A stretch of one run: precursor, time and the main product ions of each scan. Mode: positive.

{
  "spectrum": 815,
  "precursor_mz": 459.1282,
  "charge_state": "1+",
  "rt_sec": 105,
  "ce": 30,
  "peak_list": [[255.0652,999]]
}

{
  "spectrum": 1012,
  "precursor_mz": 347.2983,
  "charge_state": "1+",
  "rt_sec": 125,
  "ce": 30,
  "peak_list": [[85.0288,937],[95.0857,40],[147.1208,24],[183.1759,23],[265.1944,27],[285.2057,109],[291.2149,20],[347.3024,999]]
}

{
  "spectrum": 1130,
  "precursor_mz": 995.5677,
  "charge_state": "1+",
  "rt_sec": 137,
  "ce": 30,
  "peak_list": [[104.1072,45],[126.0220,192],[135.1169,21],[149.1327,23],[161.1324,27],[175.1484,21],[184.0735,62],[201.1641,40],[208.0639,44],[215.1796,46],[321.2578,42],[335.2374,36],[339.2685,79],[341.3055,37],[353.2470,28],[460.2529,33],[464.2831,999],[478.2627,79],[482.2918,116],[496.2720,196],[496.3422,106],[500.3039,41],[870.5554,97]]
}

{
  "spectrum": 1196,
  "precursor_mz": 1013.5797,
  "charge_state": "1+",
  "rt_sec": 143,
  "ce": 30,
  "peak_list": [[126.0219,189],[161.1326,25],[175.1484,20],[201.1638,38],[208.0639,47],[215.1794,40],[321.2576,40],[335.2369,44],[339.2683,80],[353.2469,31],[460.2516,42],[464.2829,999],[478.2624,112],[482.2934,120],[496.2727,304],[500.3052,35],[514.2839,27]]
}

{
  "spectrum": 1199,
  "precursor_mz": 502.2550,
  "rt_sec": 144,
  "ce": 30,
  "peak_list": [[81.0703,29],[95.0858,26],[107.0855,24],[121.1015,26],[126.0220,77],[128.0175,85],[135.1169,35],[147.1169,24],[151.0754,105],[152.0788,49],[153.0812,29],[161.1323,36],[175.1484,23],[191.1066,23],[192.1100,24],[201.1638,34],[210.0594,30],[215.1798,43],[289.1802,60],[290.1828,49],[291.1856,96],[309.1973,30],[321.2573,36],[323.2641,24],[339.2681,81],[341.2749,53],[464.2832,44],[466.2844,999]]
}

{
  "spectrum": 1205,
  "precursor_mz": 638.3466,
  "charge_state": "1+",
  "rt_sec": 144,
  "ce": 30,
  "peak_list": [[121.0396,57],[139.0503,999],[464.2832,123]]
}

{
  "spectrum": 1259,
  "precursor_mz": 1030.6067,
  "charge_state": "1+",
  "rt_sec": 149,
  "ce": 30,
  "peak_list": [[126.0219,384],[133.1010,26],[147.1179,32],[161.1332,38],[175.1480,26],[199.1483,25],[201.1633,56],[208.0643,69],[215.1793,36],[317.2260,50],[321.2559,54],[335.2371,176],[339.2666,67],[353.2478,111],[371.2578,44],[460.2497,119],[464.2830,887],[478.2623,207],[479.2634,38],[480.2687,47],[482.2932,156],[496.2729,999],[497.2773,106],[498.2772,74],[499.2776,55],[500.3020,33],[514.2837,112],[531.3076,46]]
}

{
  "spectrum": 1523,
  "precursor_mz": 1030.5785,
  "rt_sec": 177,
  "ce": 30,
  "peak_list": [[126.0219,269],[199.1484,61],[208.0639,65],[209.1329,64],[227.1430,120],[228.1460,52],[235.1489,78],[236.1517,40],[253.1588,84],[254.1620,40],[307.2425,41],[317.2266,176],[318.2302,134],[335.2368,444],[336.2402,319],[353.2475,165],[354.2511,139],[460.2520,307],[461.2550,308],[462.2682,56],[478.2625,655],[479.2656,600],[480.2778,139],[481.2809,80],[496.2727,999],[497.2760,962],[514.2836,324],[515.2866,296]]
}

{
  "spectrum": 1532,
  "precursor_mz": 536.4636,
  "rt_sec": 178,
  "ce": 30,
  "peak_list": [[126.0219,157],[127.0256,25],[128.0175,394],[129.0215,22],[145.1023,20],[147.1175,24],[148.1205,25],[159.1174,36],[160.1207,37],[161.1327,25],[162.1362,35],[210.0615,23],[214.1667,27],[320.2474,55],[338.2559,203],[340.2621,36],[356.2661,97],[358.2746,25],[453.2716,24],[463.2697,35],[465.2693,444],[481.2829,51],[482.2792,23],[483.1958,21],[483.2804,999],[501.2910,82]]
}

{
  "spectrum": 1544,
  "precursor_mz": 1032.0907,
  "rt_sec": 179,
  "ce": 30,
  "peak_list": [[126.0220,422],[147.1169,27],[159.1170,47],[161.1327,45],[173.1325,21],[199.1484,26],[208.0639,34],[213.1638,23],[319.2421,54],[337.2524,127],[338.2562,22],[355.2632,73],[450.2677,22],[462.2672,384],[463.2706,80],[480.2779,999],[481.2810,217],[498.2881,137],[499.2912,28]]
}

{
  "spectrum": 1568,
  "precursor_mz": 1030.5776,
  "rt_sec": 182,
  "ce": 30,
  "peak_list": [[126.0220,273],[199.1484,64],[208.0641,73],[209.1327,71],[227.1432,139],[228.1471,57],[235.1480,73],[236.1516,47],[253.1588,105],[254.1617,53],[307.2419,53],[317.2268,191],[318.2298,143],[335.2370,474],[336.2403,373],[353.2475,168],[354.2508,123],[460.2518,314],[461.2552,304],[462.2679,48],[478.2625,603],[479.2657,549],[480.2778,136],[481.2812,69],[496.2729,999],[497.2763,983],[514.2834,334],[515.2869,311]]
}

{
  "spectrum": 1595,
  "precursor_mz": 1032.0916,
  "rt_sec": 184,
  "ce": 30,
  "peak_list": [[126.0219,429],[147.1168,27],[159.1169,47],[161.1325,43],[199.1480,25],[208.0640,32],[213.1639,22],[319.2419,59],[337.2523,128],[338.2559,20],[355.2629,78],[450.2671,24],[462.2670,376],[463.2704,62],[480.2777,999],[481.2808,165],[498.2881,130],[499.2906,23]]
}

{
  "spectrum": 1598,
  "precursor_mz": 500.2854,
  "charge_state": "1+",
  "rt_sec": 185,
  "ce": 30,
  "peak_list": [[81.0705,27],[85.0653,34],[95.0857,37],[105.0698,30],[107.0854,29],[126.0219,552],[127.0261,81],[128.0175,626],[145.1011,28],[147.1172,42],[159.1169,112],[160.1204,37],[161.1336,51],[173.1328,36],[185.1326,32],[199.1482,47],[213.1643,31],[319.2420,71],[321.2484,37],[337.2523,165],[338.2564,33],[339.2592,112],[355.2629,165],[357.2691,116],[373.2739,34],[464.2687,348],[482.2790,999],[500.2891,90]]
}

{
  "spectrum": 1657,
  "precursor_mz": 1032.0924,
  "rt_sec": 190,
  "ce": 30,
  "peak_list": [[126.0220,429],[147.1170,28],[159.1169,46],[161.1326,46],[199.1483,28],[208.0641,34],[213.1639,22],[319.2422,58],[337.2524,126],[338.2561,24],[355.2632,75],[450.2675,23],[462.2672,384],[463.2704,72],[480.2779,999],[481.2811,217],[498.2883,131],[499.2909,27]]
}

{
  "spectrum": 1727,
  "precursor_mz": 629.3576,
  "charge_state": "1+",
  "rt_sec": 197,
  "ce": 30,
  "peak_list": [[114.0662,999]]
}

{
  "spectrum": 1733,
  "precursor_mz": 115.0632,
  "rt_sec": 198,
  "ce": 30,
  "peak_list": [[73.0479,154],[86.0719,354],[87.0689,362],[87.0753,999],[105.0860,89]]
}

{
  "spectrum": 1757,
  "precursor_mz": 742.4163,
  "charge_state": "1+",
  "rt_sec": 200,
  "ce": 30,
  "peak_list": [[114.0662,999],[227.1252,202]]
}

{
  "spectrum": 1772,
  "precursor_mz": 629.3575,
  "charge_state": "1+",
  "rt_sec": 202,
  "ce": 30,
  "peak_list": [[114.0662,999]]
}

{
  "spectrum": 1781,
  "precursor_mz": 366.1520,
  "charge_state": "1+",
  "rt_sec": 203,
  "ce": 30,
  "peak_list": [[114.0662,999],[137.0459,977]]
}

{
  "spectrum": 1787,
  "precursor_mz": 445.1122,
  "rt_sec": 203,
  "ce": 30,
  "peak_list": [[269.0808,999],[445.1120,30]]
}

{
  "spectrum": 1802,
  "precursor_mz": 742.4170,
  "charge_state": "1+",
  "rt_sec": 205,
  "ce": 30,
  "peak_list": [[114.0662,999],[227.1250,169],[629.3576,38]]
}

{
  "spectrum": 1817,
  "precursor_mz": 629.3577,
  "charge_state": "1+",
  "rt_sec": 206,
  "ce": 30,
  "peak_list": [[114.0662,999]]
}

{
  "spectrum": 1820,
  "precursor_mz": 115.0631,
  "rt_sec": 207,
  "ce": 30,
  "peak_list": [[86.0719,493],[87.0690,419],[87.0753,999],[110.9733,120]]
}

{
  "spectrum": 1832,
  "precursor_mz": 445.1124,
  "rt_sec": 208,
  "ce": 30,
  "peak_list": [[269.0808,999],[445.1151,31]]
}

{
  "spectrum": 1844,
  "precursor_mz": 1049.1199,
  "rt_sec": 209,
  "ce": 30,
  "peak_list": [[126.0219,147],[159.1169,25],[199.1482,36],[208.0639,75],[209.1326,77],[213.1640,47],[227.1427,94],[227.1791,38],[241.1946,31],[319.2420,161],[320.2455,27],[337.2524,351],[338.2559,57],[462.2671,999],[463.2705,169],[480.2779,586],[481.2810,107],[498.2883,531],[499.2915,92],[516.2991,249],[517.3027,47],[533.3248,22],[1031.5902,72],[1032.5922,38]]
}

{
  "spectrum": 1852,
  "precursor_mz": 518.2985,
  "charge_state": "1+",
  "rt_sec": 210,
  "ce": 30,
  "peak_list": [[126.0220,107],[128.0176,112],[145.1015,21],[159.1172,29],[185.1335,24],[199.1486,41],[209.1328,59],[210.0587,34],[210.1359,25],[211.1483,21],[213.1641,40],[227.1434,60],[227.1800,30],[228.1468,22],[319.2417,92],[321.2493,47],[337.2525,244],[338.2563,43],[339.2592,153],[462.2672,59],[464.2690,999],[482.2791,118]]
}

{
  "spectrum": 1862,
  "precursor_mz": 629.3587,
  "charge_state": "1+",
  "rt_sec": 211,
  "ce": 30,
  "peak_list": [[114.0662,999]]
}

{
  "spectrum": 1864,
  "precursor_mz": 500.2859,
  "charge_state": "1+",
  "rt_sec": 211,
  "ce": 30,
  "peak_list": [[81.0704,23],[95.0859,25],[107.0856,30],[126.0220,129],[128.0176,147],[145.1014,24],[157.1013,23],[159.1174,39],[185.1332,27],[199.1485,52],[209.1326,87],[210.0592,45],[210.1358,27],[211.1478,27],[213.1642,50],[227.1427,84],[227.1784,38],[228.1466,24],[241.1941,24],[295.2399,22],[319.2420,111],[321.2487,70],[337.2525,314],[338.2560,51],[339.2592,202],[462.2675,48],[464.2688,999],[482.2793,76]]
}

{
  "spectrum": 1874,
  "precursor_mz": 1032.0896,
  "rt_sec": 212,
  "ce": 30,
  "peak_list": [[126.0219,147],[159.1169,27],[199.1481,41],[208.0639,71],[209.1326,74],[211.1481,22],[213.1639,44],[227.1431,84],[227.1796,38],[241.1950,23],[319.2419,128],[337.2523,259],[338.2558,36],[462.2669,999],[463.2702,138],[480.2776,456],[481.2810,62],[498.2882,235],[499.2917,31],[516.2990,42]]
}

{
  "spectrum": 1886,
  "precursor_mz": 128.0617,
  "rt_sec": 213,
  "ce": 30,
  "peak_list": [[62.5711,45],[76.9082,55],[106.0411,64],[128.0621,999]]
}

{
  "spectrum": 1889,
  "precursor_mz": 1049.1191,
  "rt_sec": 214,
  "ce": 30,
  "peak_list": [[126.0220,138],[159.1168,26],[199.1483,38],[208.0638,72],[209.1326,75],[213.1639,43],[227.1428,95],[227.1793,38],[241.1948,30],[319.2420,167],[320.2460,21],[337.2524,346],[338.2559,54],[462.2671,999],[463.2705,159],[480.2779,578],[481.2811,89],[498.2884,540],[499.2913,88],[516.2991,241],[517.3026,39],[1031.5912,75],[1032.5930,35]]
}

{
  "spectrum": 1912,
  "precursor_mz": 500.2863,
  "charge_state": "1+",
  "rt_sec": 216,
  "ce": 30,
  "peak_list": [[81.0704,23],[107.0856,26],[126.0220,125],[128.0176,133],[145.1014,24],[157.1011,26],[159.1173,36],[185.1331,29],[199.1484,59],[208.0641,24],[209.1327,75],[210.0589,42],[210.1358,30],[211.1451,24],[213.1645,45],[227.1429,74],[227.1788,38],[228.1467,27],[229.1522,22],[241.1954,22],[319.2420,115],[321.2488,70],[337.2524,311],[338.2562,52],[339.2593,184],[462.2677,43],[464.2688,999],[482.2792,64]]
}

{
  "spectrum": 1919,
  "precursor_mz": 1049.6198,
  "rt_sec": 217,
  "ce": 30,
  "peak_list": [[126.0220,220],[159.1171,35],[199.1484,48],[208.0640,109],[209.1327,95],[210.1360,33],[213.1640,54],[227.1433,119],[227.1797,50],[228.1465,43],[241.1951,34],[319.2422,177],[320.2455,115],[337.2526,378],[338.2559,239],[462.2673,999],[463.2705,753],[464.2701,34],[480.2781,571],[481.2811,444],[498.2886,533],[499.2916,426],[516.2993,255],[517.3024,190],[1014.5790,37],[1031.5907,49],[1032.5939,155],[1033.5911,27]]
}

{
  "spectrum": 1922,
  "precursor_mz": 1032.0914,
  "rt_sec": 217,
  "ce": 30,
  "peak_list": [[126.0219,143],[159.1170,26],[199.1482,40],[208.0639,67],[209.1326,69],[213.1637,43],[227.1431,81],[227.1796,34],[241.1950,24],[319.2420,123],[320.2455,22],[337.2524,253],[338.2559,41],[462.2670,999],[463.2704,191],[480.2778,445],[481.2810,95],[498.2884,227],[499.2918,50],[516.2990,43]]
}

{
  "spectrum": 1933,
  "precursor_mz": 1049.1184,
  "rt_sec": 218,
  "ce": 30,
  "peak_list": [[126.0220,143],[159.1169,28],[199.1482,38],[208.0640,78],[209.1326,80],[213.1639,46],[227.1428,90],[227.1793,45],[241.1948,26],[319.2421,164],[320.2457,25],[337.2525,352],[338.2561,56],[462.2672,999],[463.2705,182],[480.2780,587],[481.2813,109],[498.2885,554],[499.2916,107],[516.2992,241],[517.3024,49],[533.3267,20],[1013.5779,22],[1031.5909,82],[1032.5925,42]]
}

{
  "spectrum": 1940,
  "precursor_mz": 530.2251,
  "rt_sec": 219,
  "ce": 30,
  "peak_list": [[87.0598,517],[126.0218,999],[137.1095,599],[202.8899,556],[333.2203,905],[418.4489,628],[494.2570,781]]
}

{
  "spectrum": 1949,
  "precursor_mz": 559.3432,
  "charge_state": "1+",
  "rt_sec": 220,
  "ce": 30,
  "peak_list": [[126.0219,128],[162.0552,123],[190.0502,55],[199.1485,33],[208.0623,91],[209.1320,54],[213.1644,33],[227.1427,59],[227.1804,23],[319.2421,95],[337.2526,260],[462.2674,999],[480.2783,256],[498.2883,92]]
}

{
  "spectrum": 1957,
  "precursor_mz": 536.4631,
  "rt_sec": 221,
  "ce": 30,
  "peak_list": [[126.0219,52],[128.0176,89],[200.1522,25],[208.1103,22],[209.1329,27],[210.0588,33],[210.1366,44],[214.1669,33],[227.1441,32],[228.1464,39],[228.1824,22],[320.2460,107],[337.2507,33],[338.2563,214],[339.2595,21],[340.2617,51],[463.2710,97],[464.2650,36],[465.2697,999],[481.2799,28],[483.2801,366],[501.2906,161],[519.3011,38]]
}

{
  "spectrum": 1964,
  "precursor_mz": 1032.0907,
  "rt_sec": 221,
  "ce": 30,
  "peak_list": [[126.0220,142],[159.1169,25],[199.1482,40],[208.0638,66],[209.1325,76],[211.1483,21],[213.1639,45],[227.1431,82],[227.1796,36],[241.1951,23],[319.2420,125],[320.2458,21],[337.2524,253],[338.2560,37],[462.2670,999],[463.2703,181],[480.2778,456],[481.2810,88],[498.2884,228],[499.2915,48],[516.2990,41]]
}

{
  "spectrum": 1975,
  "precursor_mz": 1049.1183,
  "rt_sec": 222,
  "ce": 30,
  "peak_list": [[126.0220,148],[159.1169,28],[199.1483,39],[208.0640,75],[209.1326,76],[213.1640,48],[227.1428,90],[227.1792,42],[241.1947,30],[319.2420,158],[320.2455,25],[337.2525,336],[338.2562,54],[462.2672,999],[463.2705,175],[480.2780,598],[481.2812,102],[498.2885,549],[499.2918,97],[516.2993,247],[517.3024,45],[1013.5767,20],[1031.5914,77],[1032.5928,40]]
}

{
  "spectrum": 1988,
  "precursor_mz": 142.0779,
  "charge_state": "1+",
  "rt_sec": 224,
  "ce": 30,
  "peak_list": [[56.0494,46],[116.0584,48],[142.0780,999]]
}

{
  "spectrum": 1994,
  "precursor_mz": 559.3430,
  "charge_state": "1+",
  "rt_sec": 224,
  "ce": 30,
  "peak_list": [[126.0219,167],[159.1171,31],[162.0550,149],[190.0506,41],[199.1487,47],[208.0628,99],[209.1325,59],[213.1639,47],[227.1436,70],[227.1799,42],[319.2413,109],[337.2526,257],[462.2675,999],[480.2786,265],[498.2896,78]]
}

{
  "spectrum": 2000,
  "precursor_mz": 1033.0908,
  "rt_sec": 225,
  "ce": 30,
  "peak_list": [[126.0220,242],[159.1169,39],[185.1327,26],[199.1483,59],[208.0640,104],[209.1326,100],[210.1360,42],[211.1485,26],[213.1639,62],[227.1432,120],[227.1796,56],[228.1466,47],[241.1952,32],[319.2421,147],[320.2455,106],[337.2526,305],[338.2559,210],[462.2672,999],[463.2704,944],[464.2689,126],[480.2781,461],[481.2812,433],[482.2793,62],[498.2887,221],[499.2917,217],[500.2903,34],[516.2990,45],[517.3019,35]]
}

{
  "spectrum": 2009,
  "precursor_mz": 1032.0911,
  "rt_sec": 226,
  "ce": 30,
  "peak_list": [[126.0219,148],[159.1169,29],[199.1482,42],[208.0639,68],[209.1325,82],[211.1482,22],[213.1638,45],[227.1432,84],[227.1796,39],[241.1951,25],[319.2419,135],[320.2453,21],[337.2523,258],[338.2560,45],[462.2670,999],[463.2703,200],[480.2777,459],[481.2808,101],[498.2883,217],[499.2913,52],[516.2987,40]]
}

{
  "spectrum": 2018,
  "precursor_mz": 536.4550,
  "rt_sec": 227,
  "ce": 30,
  "peak_list": [[126.0222,37],[128.0175,98],[199.1480,21],[200.1515,32],[209.1319,28],[210.0588,35],[210.1357,58],[213.1637,25],[214.1675,31],[227.1432,37],[228.1471,45],[228.1830,32],[242.1996,23],[320.2453,109],[322.2523,22],[337.2535,21],[338.2559,246],[340.2618,43],[463.2715,102],[464.2709,23],[465.2699,999],[481.2804,23],[483.2806,364],[501.2919,151],[519.3019,42]]
}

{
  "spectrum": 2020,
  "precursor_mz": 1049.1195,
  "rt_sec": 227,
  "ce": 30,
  "peak_list": [[126.0220,136],[159.1169,24],[199.1484,34],[208.0640,66],[209.1326,75],[213.1640,39],[227.1428,84],[227.1792,36],[241.1947,25],[319.2420,146],[320.2455,25],[337.2525,302],[338.2557,50],[462.2672,999],[463.2706,190],[480.2780,627],[481.2812,123],[498.2885,576],[499.2918,114],[516.2993,262],[517.3023,52],[533.3262,22],[1031.5907,76],[1032.5935,38]]
}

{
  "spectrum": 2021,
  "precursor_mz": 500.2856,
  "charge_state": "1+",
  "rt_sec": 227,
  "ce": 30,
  "peak_list": [[107.0855,27],[126.0220,130],[128.0176,147],[145.1015,24],[157.1013,24],[159.1173,39],[185.1329,31],[199.1483,58],[208.0638,26],[209.1325,85],[210.0587,42],[210.1359,25],[211.1449,23],[213.1643,55],[225.1641,23],[227.1429,73],[227.1790,37],[228.1469,25],[229.1521,23],[241.1950,22],[319.2420,118],[321.2488,63],[337.2525,296],[338.2561,54],[339.2591,189],[462.2674,48],[464.2687,999],[482.2793,78]]
}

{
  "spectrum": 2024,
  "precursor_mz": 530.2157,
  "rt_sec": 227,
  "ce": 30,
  "peak_list": [[70.0656,545],[86.0971,549],[102.9401,591],[126.0220,898],[153.9419,616],[160.0337,609],[229.2254,561],[315.0276,529],[333.2229,900],[351.2321,659],[458.2379,856],[476.2479,844],[494.2547,999]]
}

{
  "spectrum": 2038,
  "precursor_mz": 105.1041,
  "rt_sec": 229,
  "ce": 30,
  "peak_list": [[58.0653,62],[59.0687,77],[60.0810,702],[61.0843,999]]
}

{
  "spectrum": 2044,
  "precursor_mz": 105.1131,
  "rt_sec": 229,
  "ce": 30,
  "peak_list": [[58.0653,14],[59.0688,21],[60.0810,158],[61.0843,209],[105.1105,999]]
}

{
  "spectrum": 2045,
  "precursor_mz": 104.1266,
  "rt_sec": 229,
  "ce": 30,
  "peak_list": [[58.0654,80],[59.0732,23],[60.0810,999]]
}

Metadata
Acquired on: Thermo Q Exactive HF hybrid Orbitrap
Run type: pooled QC
This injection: material: Feces; chromatography: HILIC; XBridge BEH Amide (100 x 2.1mm,2.5um)
Study: Short-term alterations in dietary amino acids override host genetic susceptibility and reveal mechanisms of Salmonella Typhimurium small intestine colonization
